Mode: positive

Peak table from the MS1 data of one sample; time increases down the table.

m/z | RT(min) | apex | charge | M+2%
167.989 | 15.26 | 2.1e1 | - | -
186.150 | 15.26 | 1.1e1 | - | -
538.536 | 15.27 | 4.0e1 | - | -
602.568 | 15.27 | 3.0e1 | - | -
648.633 | 15.27 | 2.7e1 | - | -
636.634 | 15.27 | 2.5e1 | - | -
128.954 | 15.27 | 1.9e1 | - | -
549.517 | 15.27 | 1.9e1 | - | -
178.992 | 15.27 | 1.6e1 | - | -
525.536 | 15.27 | 1.2e1 | - | -
560.399 | 15.27 | 9.1e0 | - | -
484.480 | 15.28 | 2.3e1 | - | -
644.611 | 15.28 | 2.2e1 | - | -
523.500 | 15.28 | 1.4e1 | - | -
516.348 | 15.28 | 1.3e1 | - | -
109.520 | 15.28 | 1.3e1 | - | -
639.173 | 15.28 | 1.0e1 | - | -
526.533 | 15.29 | 4.1e1 | - | -
586.535 | 15.29 | 3.2e1 | - | -
554.563 | 15.29 | 3.0e1 | - | -
559.386 | 15.29 | 2.3e1 | - | -
609.617 | 15.29 | 1.9e1 | - | -
509.486 | 15.29 | 1.8e1 | - | -
128.949 | 15.29 | 1.3e1 | - | -
453.786 | 15.30 | 4.1e1 | - | -
560.524 | 15.30 | 3.2e1 | - | -
532.497 | 15.30 | 2.9e1 | - | -
594.277 | 15.30 | 1.9e1 | - | -
688.674 | 15.30 | 1.9e1 | - | -
428.312 | 15.30 | 1.9e1 | - | -
451.779 | 15.30 | 1.5e1 | - | -
338.344 | 15.30 | 1.3e1 | - | -
625.652 | 15.30 | 1.2e1 | - | -
615.573 | 15.30 | 9.1e0 | - | -
606.599 | 15.31 | 4.7e1 | - | -
566.571 | 15.31 | 4.1e1 | - | -
590.567 | 15.31 | 3.9e1 | - | -
642.597 | 15.31 | 2.4e1 | - | -
539.210 | 15.31 | 2.3e1 | - | -
111.974 | 15.31 | 2.2e1 | - | -
137.965 | 15.31 | 2.1e1 | - | -
314.281 | 15.31 | 1.8e1 | - | -
285.910 | 15.31 | 1.4e1 | - | -
225.993 | 15.31 | 9.1e0 | - | -
548.528 | 15.31 | 4.3e1 | 1 | -
534.498 | 15.31 | 4.2e1 | - | -
672.638 | 15.31 | 2.6e1 | - | -
671.624 | 15.31 | 1.2e1 | - | -
520.484 | 15.32 | 3.2e1 | - | -
630.600 | 15.32 | 3.0e1 | - | -
422.357 | 15.32 | 2.1e1 | - | -
124.963 | 15.32 | 1.5e1 | - | -
715.204 | 15.32 | 1.5e1 | - | -
528.556 | 15.32 | 1.5e1 | - | -
241.887 | 15.33 | 4.1e1 | - | -
158.968 | 15.33 | 4.1e1 | - | -
620.606 | 15.33 | 3.9e1 | - | -
508.279 | 15.33 | 3.6e1 | - | -
648.641 | 15.33 | 2.7e1 | - | -
565.559 | 15.33 | 2.4e1 | - | -
605.596 | 15.33 | 1.9e1 | - | -
567.578 | 15.33 | 1.9e1 | - | -
539.544 | 15.33 | 1.8e1 | - | -
422.345 | 15.33 | 1.7e1 | - | -
677.684 | 15.33 | 1.1e1 | - | -
246.871 | 15.33 | 1.1e1 | - | -
522.505 | 15.34 | 4.6e1 | - | -
512.519 | 15.34 | 3.6e1 | - | -
558.500 | 15.34 | 1.7e1 | - | -
686.665 | 15.34 | 1.6e1 | - | -
468.454 | 15.34 | 1.4e1 | - | -
102.092 | 15.34 | 8.1e0 | - | -
560.514 | 15.35 | 3.5e1 | - | -
515.355 | 15.35 | 2.9e1 | - | -
154.967 | 15.35 | 2.0e1 | - | -
530.458 | 15.35 | 1.4e1 | - | -
524.516 | 15.36 | 4.2e1 | - | -
646.634 | 15.36 | 3.7e1 | - | -
137.967 | 15.36 | 1.9e1 | - | -
541.548 | 15.36 | 1.8e1 | - | -
529.263 | 15.36 | 1.8e1 | - | -
500.522 | 15.36 | 1.4e1 | - | -
637.633 | 15.36 | 1.3e1 | - | -
136.020 | 15.36 | 1.0e1 | - | -
574.538 | 15.37 | 3.9e1 | - | -
636.647 | 15.37 | 3.7e1 | - | -
505.248 | 15.37 | 2.4e1 | - | -
286.902 | 15.37 | 2.4e1 | - | -
539.201 | 15.37 | 2.3e1 | - | -
482.470 | 15.37 | 2.3e1 | - | -
678.673 | 15.37 | 1.5e1 | - | -
649.654 | 15.37 | 1.5e1 | - | -
626.560 | 15.37 | 9.7e0 | - | -
564.547 | 15.37 | 4.7e1 | - | -
284.910 | 15.37 | 3.4e1 | - | -
138.977 | 15.37 | 3.1e1 | - | -
245.878 | 15.37 | 2.4e1 | - | -
595.607 | 15.37 | 2.2e1 | - | -
338.338 | 15.37 | 1.7e1 | - | -
518.480 | 15.37 | 1.7e1 | - | -
589.552 | 15.37 | 1.6e1 | - | -
690.691 | 15.37 | 1.5e1 | - | -
101.968 | 15.37 | 1.3e1 | - | -
543.198 | 15.37 | 1.1e1 | - | -
186.148 | 15.37 | 1.0e1 | - | -
590.557 | 15.38 | 3.6e1 | - | -
624.642 | 15.38 | 3.0e1 | - | -
532.483 | 15.38 | 2.7e1 | - | -
563.540 | 15.38 | 2.5e1 | - | -
561.525 | 15.38 | 1.9e1 | - | -
314.275 | 15.38 | 1.7e1 | - | -
110.520 | 15.38 | 1.6e1 | - | -
490.433 | 15.38 | 1.1e1 | - | -
304.895 | 15.38 | 1.1e1 | - | -
603.410 | 15.38 | 1.0e1 | - | -
508.494 | 15.39 | 3.7e1 | - | -
604.577 | 15.39 | 3.4e1 | - | -
600.560 | 15.39 | 2.8e1 | - | -
511.506 | 15.39 | 2.0e1 | - | -
113.518 | 15.39 | 1.5e1 | - | -
486.507 | 15.39 | 1.1e1 | - | -
163.994 | 15.40 | 2.2e1 | - | -
659.639 | 15.40 | 1.8e1 | - | -
661.649 | 15.40 | 1.2e1 | - | -
102.127 | 15.40 | 1.1e1 | - | -
508.269 | 15.41 | 3.5e1 | - | -
146.982 | 15.41 | 3.0e1 | - | -
546.498 | 15.41 | 2.6e1 | - | -
662.659 | 15.41 | 2.2e1 | - | -
523.501 | 15.41 | 2.1e1 | - | -
521.477 | 15.41 | 1.8e1 | - | -
480.453 | 15.41 | 1.6e1 | - | -
182.188 | 15.41 | 1.2e1 | - | -
524.523 | 15.42 | 4.4e1 | - | -
620.612 | 15.42 | 3.7e1 | 1 | -
497.490 | 15.42 | 1.6e1 | - | -
169.981 | 15.42 | 1.1e1 | - | -
240.889 | 15.42 | 1.0e1 | - | -
548.520 | 15.42 | 4.2e1 | - | -
471.325 | 15.42 | 3.2e1 | - | -
610.641 | 15.42 | 2.8e1 | - | -
468.464 | 15.42 | 1.7e1 | - | -
450.390 | 15.42 | 1.1e1 | - | -
145.958 | 15.43 | 4.5e1 | - | -
453.790 | 15.43 | 3.2e1 | - | -
471.333 | 15.43 | 3.0e1 | - | -
674.667 | 15.43 | 2.5e1 | - | -
494.474 | 15.43 | 2.4e1 | 3 | -
567.570 | 15.43 | 2.3e1 | - | -
609.630 | 15.43 | 1.8e1 | - | -
527.526 | 15.43 | 1.6e1 | - | -
185.119 | 15.43 | 1.3e1 | - | -
583.603 | 15.43 | 1.2e1 | - | -
618.598 | 15.44 | 3.4e1 | - | -
648.661 | 15.44 | 2.7e1 | - | -
567.574 | 15.44 | 2.5e1 | - | -
605.578 | 15.44 | 1.9e1 | - | -
494.817 | 15.44 | 1.8e1 | - | -
611.625 | 15.44 | 1.8e1 | - | -
690.714 | 15.44 | 1.4e1 | - | -
559.501 | 15.44 | 1.2e1 | - | -
590.569 | 15.45 | 4.5e1 | - | -
513.528 | 15.45 | 1.6e1 | - | -
341.913 | 15.45 | 1.6e1 | - | -
369.302 | 15.45 | 1.1e1 | - | -
582.587 | 15.46 | 4.0e1 | - | -
623.645 | 15.46 | 2.6e1 | - | -
587.534 | 15.46 | 1.4e1 | - | -
102.507 | 15.46 | 1.4e1 | - | -
224.989 | 15.46 | 1.3e1 | - | -
510.500 | 15.47 | 3.6e1 | - | -
617.581 | 15.47 | 2.0e1 | - | -
306.893 | 15.47 | 1.3e1 | - | -
145.955 | 15.48 | 4.0e1 | - | -
602.567 | 15.48 | 3.6e1 | - | -
658.636 | 15.48 | 2.1e1 | - | -
522.504 | 15.48 | 4.5e1 | - | -
610.623 | 15.48 | 2.9e1 | - | -
245.880 | 15.48 | 2.9e1 | - | -
623.630 | 15.48 | 2.7e1 | - | -
586.528 | 15.48 | 2.4e1 | - | -
114.017 | 15.48 | 2.1e1 | - | -
652.675 | 15.49 | 2.2e1 | - | -
686.654 | 15.49 | 1.7e1 | - | -
282.913 | 15.49 | 1.4e1 | - | -
125.971 | 15.49 | 1.3e1 | - | -
559.383 | 15.49 | 1.2e1 | - | -
482.471 | 15.50 | 2.9e1 | - | -
674.655 | 15.50 | 2.2e1 | 1 | -
601.543 | 15.50 | 2.0e1 | - | -
647.642 | 15.50 | 1.7e1 | - | -
665.701 | 15.50 | 1.6e1 | - | -
714.700 | 15.50 | 1.1e1 | - | -
101.964 | 15.50 | 1.0e1 | - | -
616.582 | 15.51 | 3.3e1 | - | -
508.274 | 15.51 | 2.5e1 | - | -
471.333 | 15.51 | 2.5e1 | - | -
555.579 | 15.51 | 1.8e1 | - | -
224.993 | 15.51 | 1.3e1 | - | -
618.591 | 15.52 | 3.8e1 | - | -
596.608 | 15.52 | 3.7e1 | - | -
539.539 | 15.52 | 2.5e1 | - | -
541.552 | 15.52 | 2.3e1 | - | -
146.979 | 15.52 | 2.2e1 | - | -
470.468 | 15.52 | 2.1e1 | - | -
156.989 | 15.52 | 1.8e1 | - | -
215.125 | 15.52 | 1.7e1 | - | -
300.901 | 15.52 | 1.5e1 | - | -
509.493 | 15.52 | 1.4e1 | - | -
645.621 | 15.52 | 1.4e1 | - | -
486.500 | 15.52 | 1.1e1 | - | -
582.592 | 15.53 | 3.2e1 | - | -
638.659 | 15.53 | 2.8e1 | - | -
154.980 | 15.53 | 2.7e1 | - | -
140.960 | 15.53 | 2.7e1 | - | -
660.648 | 15.53 | 2.6e1 | - | -
666.679 | 15.53 | 1.9e1 | - | -
185.992 | 15.53 | 1.4e1 | - | -
657.615 | 15.53 | 1.3e1 | - | -
124.964 | 15.53 | 1.1e1 | - | -
928.227 | 15.53 | 1.0e1 | - | -
526.535 | 15.53 | 4.3e1 | - | -
510.508 | 15.53 | 4.0e1 | - | -
427.301 | 15.53 | 3.3e1 | - | -
537.519 | 15.53 | 2.5e1 | - | -
482.481 | 15.53 | 2.1e1 | - | -
441.297 | 15.53 | 1.1e1 | - | -
573.529 | 15.53 | 1.1e1 | - | -
579.577 | 15.54 | 3.2e1 | - | -
506.466 | 15.54 | 2.5e1 | - | -
453.788 | 15.54 | 2.3e1 | - | -
591.579 | 15.54 | 2.2e1 | - | -
561.531 | 15.54 | 1.8e1 | - | -
587.534 | 15.54 | 1.5e1 | - | -
102.128 | 15.54 | 1.5e1 | - | -
147.943 | 15.54 | 1.3e1 | - | -
646.626 | 15.55 | 3.7e1 | - | -
484.492 | 15.55 | 2.0e1 | - | -
138.970 | 15.55 | 1.7e1 | - | -
548.524 | 15.56 | 4.2e1 | - | -
534.503 | 15.56 | 3.9e1 | - | -
613.552 | 15.56 | 1.1e1 | - | -
102.508 | 15.56 | 1.1e1 | - | -
512.514 | 15.57 | 3.5e1 | - | -
688.673 | 15.57 | 2.4e1 | - | -
617.594 | 15.57 | 2.2e1 | - | -
652.666 | 15.57 | 2.1e1 | - | -
629.585 | 15.57 | 2.0e1 | - | -
182.191 | 15.57 | 1.7e1 | - | -
673.652 | 15.57 | 1.4e1 | - | -
300.896 | 15.57 | 1.4e1 | - | -
142.991 | 15.58 | 3.8e1 | - | -
555.564 | 15.58 | 2.5e1 | - | -
577.551 | 15.58 | 2.4e1 | - | -
558.500 | 15.58 | 2.1e1 | - | -
544.492 | 15.58 | 1.8e1 | - | -
529.251 | 15.58 | 1.7e1 | - | -
659.648 | 15.58 | 1.5e1 | - | -
619.601 | 15.59 | 2.8e1 | - | -
607.598 | 15.59 | 2.5e1 | - | -
441.310 | 15.59 | 2.4e1 | - | -
186.148 | 15.59 | 1.3e1 | - | -
496.491 | 15.59 | 3.5e1 | - | -
609.615 | 15.59 | 2.3e1 | - | -
569.582 | 15.59 | 2.1e1 | - | -
623.653 | 15.59 | 2.0e1 | - | -
521.488 | 15.59 | 1.7e1 | - | -
553.552 | 15.60 | 2.9e1 | - | -
229.144 | 15.60 | 2.0e1 | - | -
154.968 | 15.60 | 1.5e1 | - | -
287.898 | 15.60 | 1.3e1 | - | -
504.460 | 15.60 | 1.0e1 | - | -
588.554 | 15.61 | 4.1e1 | - | -
406.325 | 15.61 | 3.2e1 | - | -
511.515 | 15.61 | 2.2e1 | - | -
640.589 | 15.61 | 1.7e1 | - | -
684.634 | 15.61 | 1.4e1 | - | -
243.884 | 15.62 | 4.2e1 | - | -
567.563 | 15.62 | 3.5e1 | - | -
537.528 | 15.62 | 2.4e1 | - | -
664.669 | 15.62 | 2.4e1 | - | -
666.690 | 15.62 | 2.3e1 | - | -
658.628 | 15.62 | 2.1e1 | - | -
583.596 | 15.62 | 1.8e1 | - | -
584.527 | 15.62 | 1.8e1 | - | -
568.444 | 15.62 | 1.5e1 | - | -
518.472 | 15.63 | 2.4e1 | - | -
513.525 | 15.63 | 1.7e1 | - | -
927.237 | 15.63 | 1.6e1 | - | -
313.905 | 15.63 | 1.4e1 | - | -
663.466 | 15.63 | 1.1e1 | - | -
614.562 | 15.64 | 2.9e1 | - | -
678.686 | 15.64 | 2.2e1 | - | -
486.496 | 15.64 | 1.3e1 | - | -
595.604 | 15.64 | 3.2e1 | - | -
628.577 | 15.64 | 3.1e1 | - | -
553.563 | 15.64 | 2.9e1 | - | -
549.524 | 15.64 | 2.7e1 | - | -
581.583 | 15.64 | 2.6e1 | - | -
650.657 | 15.64 | 2.5e1 | - | -
163.989 | 15.64 | 2.1e1 | - | -
523.507 | 15.64 | 1.8e1 | - | -
668.625 | 15.64 | 1.4e1 | - | -
630.598 | 15.65 | 3.9e1 | - | -
602.577 | 15.65 | 3.7e1 | - | -
546.503 | 15.65 | 3.4e1 | - | -
273.167 | 15.65 | 2.3e1 | - | -
638.656 | 15.65 | 2.2e1 | - | -
652.677 | 15.65 | 2.2e1 | - | -
661.455 | 15.65 | 1.7e1 | - | -
258.887 | 15.65 | 1.0e1 | - | -
548.524 | 15.66 | 4.5e1 | - | -
574.533 | 15.66 | 4.4e1 | - | -
621.632 | 15.66 | 2.3e1 | - | -
617.414 | 15.66 | 2.2e1 | - | -
569.594 | 15.66 | 2.1e1 | - | -
694.718 | 15.66 | 1.4e1 | - | -
505.441 | 15.66 | 1.2e1 | - | -
573.526 | 15.66 | 1.0e1 | - | -
507.467 | 15.66 | 9.1e0 | - | -
186.155 | 15.66 | 9.1e0 | - | -
648.636 | 15.67 | 3.3e1 | - | -
145.956 | 15.67 | 3.2e1 | - | -
494.475 | 15.67 | 2.6e1 | - | -
556.583 | 15.67 | 1.7e1 | - | -
589.543 | 15.67 | 1.7e1 | - | -
158.967 | 15.68 | 3.1e1 | - | -
496.486 | 15.68 | 3.1e1 | - | -
498.508 | 15.68 | 2.6e1 | - | -
163.992 | 15.68 | 1.9e1 | - | -
509.494 | 15.68 | 1.9e1 | - | -
615.560 | 15.68 | 1.6e1 | - | -
679.675 | 15.68 | 1.4e1 | - | -
224.990 | 15.68 | 1.2e1 | - | -
637.651 | 15.69 | 2.4e1 | - | -
167.988 | 15.69 | 1.7e1 | - | -
657.628 | 15.69 | 1.3e1 | - | -
730.717 | 15.69 | 1.1e1 | - | -
701.667 | 15.69 | 9.1e0 | - | -
618.606 | 15.69 | 4.4e1 | - | -
664.669 | 15.69 | 3.0e1 | - | -
584.613 | 15.69 | 2.2e1 | - | -
528.536 | 15.69 | 2.1e1 | - | -
720.706 | 15.69 | 1.6e1 | - | -
478.442 | 15.69 | 1.2e1 | - | -
182.189 | 15.69 | 1.1e1 | - | -
185.118 | 15.69 | 1.1e1 | - | -
178.994 | 15.69 | 1.1e1 | - | -
524.414 | 15.70 | 1.2e1 | - | -
813.186 | 15.70 | 9.1e0 | - | -
636.639 | 15.71 | 4.1e1 | - | -
591.576 | 15.71 | 3.2e1 | - | -
165.990 | 15.71 | 2.7e1 | - | -
633.614 | 15.71 | 2.6e1 | - | -
492.453 | 15.71 | 1.8e1 | - | -
301.150 | 15.71 | 1.6e1 | - | -
456.451 | 15.71 | 9.9e0 | - | -
605.584 | 15.72 | 3.0e1 | - | -
715.198 | 15.72 | 2.2e1 | - | -
525.524 | 15.72 | 2.1e1 | - | -
494.808 | 15.72 | 1.9e1 | - | -
497.484 | 15.72 | 1.5e1 | - | -
665.671 | 15.72 | 1.3e1 | - | -
105.957 | 15.72 | 1.2e1 | - | -
443.336 | 15.72 | 1.1e1 | - | -
510.500 | 15.73 | 3.8e1 | - | -
140.962 | 15.73 | 2.6e1 | - | -
558.501 | 15.73 | 2.3e1 | - | -
528.545 | 15.73 | 2.2e1 | - | -
625.647 | 15.73 | 1.8e1 | - | -
584.509 | 15.73 | 1.6e1 | - | -
587.549 | 15.73 | 1.1e1 | - | -
478.445 | 15.73 | 1.1e1 | - | -
618.426 | 15.73 | 1.0e1 | - | -
593.585 | 15.74 | 3.8e1 | - | -
644.618 | 15.74 | 3.2e1 | - | -
499.504 | 15.74 | 1.4e1 | - | -
615.574 | 15.74 | 1.3e1 | - | -
146.982 | 15.75 | 3.4e1 | - | -
484.485 | 15.75 | 2.0e1 | - | -
684.633 | 15.75 | 1.9e1 | - | -
642.594 | 15.75 | 1.9e1 | - | -
535.509 | 15.75 | 1.7e1 | - | -
117.965 | 15.75 | 1.3e1 | - | -
693.726 | 15.75 | 9.1e0 | - | -
537.517 | 15.75 | 3.3e1 | - | -
406.329 | 15.75 | 2.9e1 | - | -
690.678 | 15.75 | 2.2e1 | - | -
678.686 | 15.75 | 2.1e1 | - | -
547.492 | 15.75 | 1.3e1 | - | -
129.987 | 15.75 | 1.1e1 | - | -
596.607 | 15.76 | 4.2e1 | 1 | -
616.578 | 15.76 | 3.9e1 | - | -
522.509 | 15.76 | 3.7e1 | - | -
141.987 | 15.76 | 3.6e1 | - | -
598.532 | 15.76 | 2.7e1 | - | -
527.533 | 15.76 | 2.5e1 | - | -
575.538 | 15.76 | 2.0e1 | - | -
113.516 | 15.76 | 1.4e1 | - | -
495.472 | 15.76 | 1.3e1 | - | -
